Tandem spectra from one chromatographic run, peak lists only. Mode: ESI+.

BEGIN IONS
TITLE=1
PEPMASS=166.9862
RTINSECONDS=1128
84.963 6
104.949 6
116.988 6
125.984 7
134.959 100
135.021 23
136.045 3
136.983 19
137.004 5
137.036 15
138.965 7
139.010 11
144.938 13
148.945 7
148.973 14
149.005 12
149.044 3
155.042 3
END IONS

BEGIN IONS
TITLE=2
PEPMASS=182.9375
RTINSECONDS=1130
118.920 9
133.023 10
134.965 6
136.930 77
136.976 10
146.934 22
150.943 18
150.991 8
151.033 55
154.978 19
155.104 9
164.039 9
164.929 13
164.960 7
165.049 28
166.932 24
166.954 12
182.939 100
END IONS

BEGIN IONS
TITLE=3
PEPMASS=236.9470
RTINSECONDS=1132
172.995 3
187.792 2
191.878 3
191.964 5
200.884 8
204.885 11
204.914 2
204.964 4
204.979 10
205.067 6
208.110 4
211.868 13
218.933 5
218.979 18
219.141 2
220.951 4
235.032 2
236.945 100
END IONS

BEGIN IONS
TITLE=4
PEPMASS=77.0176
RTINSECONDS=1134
59.007 12
59.030 4
60.618 4
61.450 2
75.002 43
77.017 100
END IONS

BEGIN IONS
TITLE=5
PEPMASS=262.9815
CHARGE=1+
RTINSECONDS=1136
56.964 28
84.960 29
129.024 21
156.889 67
156.954 30
170.939 21
174.898 33
186.900 60
194.868 33
198.928 26
208.919 12
212.946 100
226.906 28
226.964 44
230.892 23
230.954 29
244.941 18
244.968 28
END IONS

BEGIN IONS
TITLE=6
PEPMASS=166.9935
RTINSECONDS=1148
72.079 11
102.941 5
104.877 2
106.973 3
107.023 9
120.950 21
122.970 12
129.947 11
130.964 14
134.958 100
135.020 23
136.983 4
139.005 16
148.955 9
148.976 6
149.002 9
150.053 3
166.993 100
END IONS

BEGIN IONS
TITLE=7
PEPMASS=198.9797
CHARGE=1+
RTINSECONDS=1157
84.958 93
86.955 12
120.954 29
122.914 15
134.892 16
134.940 35
134.966 12
135.095 10
138.963 48
144.938 11
148.955 33
150.963 100
150.996 11
152.904 35
166.957 72
170.963 9
180.897 11
180.973 40
END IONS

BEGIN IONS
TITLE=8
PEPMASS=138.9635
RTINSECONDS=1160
74.929 5
88.951 13
90.995 7
102.966 6
106.955 11
107.028 19
110.993 6
114.908 6
115.923 7
119.952 4
120.950 19
120.979 18
121.007 20
124.918 8
128.960 4
129.933 5
136.932 8
138.964 100
END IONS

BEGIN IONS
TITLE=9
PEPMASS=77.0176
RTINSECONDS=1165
58.955 25
59.006 44
59.030 9
59.100 6
67.974 28
74.634 3
75.001 77
75.036 2
77.017 100
END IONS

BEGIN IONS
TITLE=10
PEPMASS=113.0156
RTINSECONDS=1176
56.942 4
68.984 7
84.959 68
84.994 2
93.012 3
94.936 11
94.972 15
95.007 68
96.950 4
109.027 5
113.017 100
END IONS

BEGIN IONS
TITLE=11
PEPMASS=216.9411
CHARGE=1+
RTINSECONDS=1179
84.957 30
109.033 15
124.939 20
142.869 11
144.931 17
154.950 14
155.898 18
156.889 15
166.958 35
166.994 13
172.922 24
180.915 14
180.977 34
182.933 10
184.959 21
198.931 100
198.976 11
208.925 29
END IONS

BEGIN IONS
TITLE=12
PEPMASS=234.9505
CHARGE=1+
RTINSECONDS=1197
88.981 5
119.007 8
136.931 21
142.953 9
166.992 10
168.964 11
170.930 8
172.858 6
172.937 7
179.892 9
180.914 11
186.943 8
188.902 6
188.944 16
198.896 19
198.931 100
216.909 9
216.938 40
END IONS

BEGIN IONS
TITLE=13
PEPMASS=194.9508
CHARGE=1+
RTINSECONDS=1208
84.959 100
104.957 13
121.007 10
132.924 8
136.910 6
138.961 16
140.956 9
146.918 6
148.961 8
150.962 29
158.968 11
162.907 11
166.958 46
174.966 7
176.900 17
176.925 19
176.962 8
194.951 8
END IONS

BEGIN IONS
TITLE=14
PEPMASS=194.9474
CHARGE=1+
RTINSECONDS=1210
84.960 100
98.987 24
109.025 11
112.967 19
116.976 9
120.958 11
122.966 17
132.963 15
134.926 11
148.947 8
150.914 12
150.931 10
150.960 18
166.958 20
167.897 27
176.956 21
176.995 9
194.951 48
END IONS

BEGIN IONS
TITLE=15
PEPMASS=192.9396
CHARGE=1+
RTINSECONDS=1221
84.938 10
84.960 100
88.910 10
88.979 19
100.932 16
100.974 12
104.993 21
116.959 25
128.943 8
128.965 9
132.986 9
138.999 5
142.934 11
146.999 6
156.967 11
160.981 28
169.915 6
174.968 27
END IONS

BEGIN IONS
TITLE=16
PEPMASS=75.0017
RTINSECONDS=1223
56.940 15
75.001 100
END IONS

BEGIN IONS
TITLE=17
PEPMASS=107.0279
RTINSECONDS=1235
60.986 1
74.932 2
74.998 1
77.017 29
78.998 17
88.951 5
88.989 3
89.015 5
89.069 1
93.009 2
97.960 2
100.139 1
105.011 2
107.028 100
END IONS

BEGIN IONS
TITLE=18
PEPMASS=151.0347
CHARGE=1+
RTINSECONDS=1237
70.979 14
79.051 10
86.955 12
88.966 20
88.999 26
93.013 20
100.931 18
103.013 100
104.994 26
114.968 22
116.927 11
117.980 10
121.003 10
122.941 10
122.963 14
132.900 34
132.986 24
133.023 21
END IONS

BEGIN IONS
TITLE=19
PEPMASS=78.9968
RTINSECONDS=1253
59.006 2
60.949 4
60.986 21
61.014 1
64.955 5
67.844 3
76.996 7
78.997 100
END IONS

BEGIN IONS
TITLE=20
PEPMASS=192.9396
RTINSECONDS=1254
118.942 9
125.041 9
136.936 1
146.938 25
160.985 18
174.940 7
174.978 29
178.913 6
181.971 7
192.940 100
END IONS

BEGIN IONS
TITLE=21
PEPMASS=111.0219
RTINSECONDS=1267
60.985 2
67.019 5
74.931 3
82.987 5
92.946 13
93.012 100
103.003 4
111.020 71
END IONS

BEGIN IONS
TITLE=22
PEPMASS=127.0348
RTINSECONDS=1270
70.978 8
79.012 2
92.992 1
95.007 15
96.954 2
98.933 7
107.025 4
108.912 4
108.988 3
109.023 25
110.946 1
127.035 100
END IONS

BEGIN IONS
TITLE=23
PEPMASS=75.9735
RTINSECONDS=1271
75.945 100
75.985 3
76.039 10
76.075 20
76.103 1
END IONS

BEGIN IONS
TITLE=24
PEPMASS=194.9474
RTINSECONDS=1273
60.987 3
84.957 6
98.855 1
102.932 6
104.957 9
106.989 11
122.947 9
148.952 4
148.972 2
148.998 4
150.868 2
162.934 3
164.041 2
171.954 2
176.969 31
177.068 2
194.950 100
END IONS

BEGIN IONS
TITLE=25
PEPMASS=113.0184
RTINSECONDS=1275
56.940 6
62.979 6
68.980 11
84.960 43
84.999 5
89.939 6
93.011 2
94.938 11
95.008 100
96.947 6
110.959 4
113.019 92
END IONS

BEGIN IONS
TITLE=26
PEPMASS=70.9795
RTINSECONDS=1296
70.979 23
71.049 100
END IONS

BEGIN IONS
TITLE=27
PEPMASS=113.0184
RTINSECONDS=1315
56.943 2
56.975 3
60.985 4
68.981 6
74.932 7
76.924 2
84.924 5
84.960 30
87.936 6
92.993 5
93.008 4
94.897 2
95.008 71
96.953 13
98.955 2
103.951 5
113.018 100
END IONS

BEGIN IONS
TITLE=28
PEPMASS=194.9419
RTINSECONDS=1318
98.986 6
116.981 6
130.963 38
162.961 4
176.971 100
END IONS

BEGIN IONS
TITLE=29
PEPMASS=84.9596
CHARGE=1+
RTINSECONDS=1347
56.965 26
56.992 1
84.960 100
END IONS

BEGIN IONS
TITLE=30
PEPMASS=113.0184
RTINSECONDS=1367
56.942 4
68.980 23
76.924 3
84.960 35
86.994 11
87.936 6
94.938 4
94.976 8
95.008 100
96.949 7
98.974 3
113.018 83
END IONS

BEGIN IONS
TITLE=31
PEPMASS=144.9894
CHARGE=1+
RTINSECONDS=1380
54.946 7
57.935 8
58.958 8
68.932 6
71.929 13
72.935 6
72.957 13
80.991 7
84.960 100
86.095 9
94.959 7
96.982 3
98.983 8
98.997 3
100.989 4
110.955 10
112.923 6
113.004 6
END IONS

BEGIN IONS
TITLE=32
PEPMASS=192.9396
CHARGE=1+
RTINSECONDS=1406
56.940 13
84.959 100
86.960 5
100.990 22
116.970 11
118.934 5
121.003 4
128.952 3
128.984 21
146.935 4
146.952 10
148.109 3
148.948 14
156.956 17
161.019 14
172.910 4
178.901 7
192.942 13
END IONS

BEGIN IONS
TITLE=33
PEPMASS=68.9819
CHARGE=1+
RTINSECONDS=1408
69.044 100
69.070 8
69.082 6
69.096 2
END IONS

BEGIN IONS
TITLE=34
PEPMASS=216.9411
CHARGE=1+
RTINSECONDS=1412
84.959 62
98.973 16
122.967 23
138.959 10
140.873 10
150.963 27
156.888 14
156.919 11
162.931 8
166.956 22
167.000 10
170.908 7
170.961 18
180.923 13
182.938 11
198.930 100
199.004 10
214.885 7
END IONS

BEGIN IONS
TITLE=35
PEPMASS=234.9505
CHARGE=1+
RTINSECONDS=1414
56.966 7
84.959 26
135.911 7
136.930 13
145.011 8
157.897 27
163.922 14
164.903 25
174.989 6
188.879 9
188.903 16
188.945 18
190.942 16
198.928 100
198.982 8
216.899 15
216.943 48
217.109 6
END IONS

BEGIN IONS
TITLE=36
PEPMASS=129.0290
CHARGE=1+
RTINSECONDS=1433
55.002 3
55.934 15
56.942 100
72.937 16
74.931 4
76.998 9
80.966 8
83.009 21
84.960 17
85.011 5
85.021 7
92.898 7
96.936 7
96.961 4
97.004 30
100.930 27
100.950 8
109.025 6
END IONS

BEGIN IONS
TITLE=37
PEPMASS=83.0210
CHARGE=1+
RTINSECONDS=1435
56.964 100
60.995 10
78.985 26
79.983 3
END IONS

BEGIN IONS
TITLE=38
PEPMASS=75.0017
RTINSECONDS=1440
60.965 25
75.002 100
END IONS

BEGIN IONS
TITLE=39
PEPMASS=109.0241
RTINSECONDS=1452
60.987 11
62.979 1
78.981 4
79.013 27
80.943 5
80.953 2
80.991 24
82.982 5
90.979 13
95.006 2
107.007 7
109.024 100
END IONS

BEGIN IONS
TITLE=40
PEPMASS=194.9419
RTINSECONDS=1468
59.911 1
80.947 7
84.958 10
120.954 14
130.963 20
131.093 2
148.973 6
148.998 4
158.965 7
162.912 2
162.983 5
163.018 3
176.925 6
176.983 12
177.023 3
185.919 1
186.101 3
194.944 100
END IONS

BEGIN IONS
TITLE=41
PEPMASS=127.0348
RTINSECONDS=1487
70.979 2
81.034 1
81.980 1
88.952 2
95.007 15
99.001 4
105.005 2
108.913 2
108.989 4
109.023 20
127.035 100
END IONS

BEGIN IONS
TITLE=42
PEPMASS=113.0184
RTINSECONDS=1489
68.980 2
84.959 74
85.007 2
92.992 7
94.973 11
95.008 100
95.081 4
113.019 95
END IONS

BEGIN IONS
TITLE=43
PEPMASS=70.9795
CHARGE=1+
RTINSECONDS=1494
53.038 25
56.962 30
57.091 8
70.981 100
END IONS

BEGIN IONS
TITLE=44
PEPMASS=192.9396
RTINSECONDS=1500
121.005 5
128.967 8
142.964 4
146.940 35
146.977 18
160.954 21
160.981 26
161.019 1
174.902 14
174.974 22
175.026 5
192.941 100
END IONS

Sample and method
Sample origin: Mus musculus
Acquired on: 6545 Q-TOF LC/MS
Sample: treatment: ARDS, engineered EVs (IL10); latitude and longitude as deposited: 40.00 N, 83.02 W; material: bronchoalveolar lavage fluid; extract: chloroform-methanol-water (1:3:1); health: ARDS
Data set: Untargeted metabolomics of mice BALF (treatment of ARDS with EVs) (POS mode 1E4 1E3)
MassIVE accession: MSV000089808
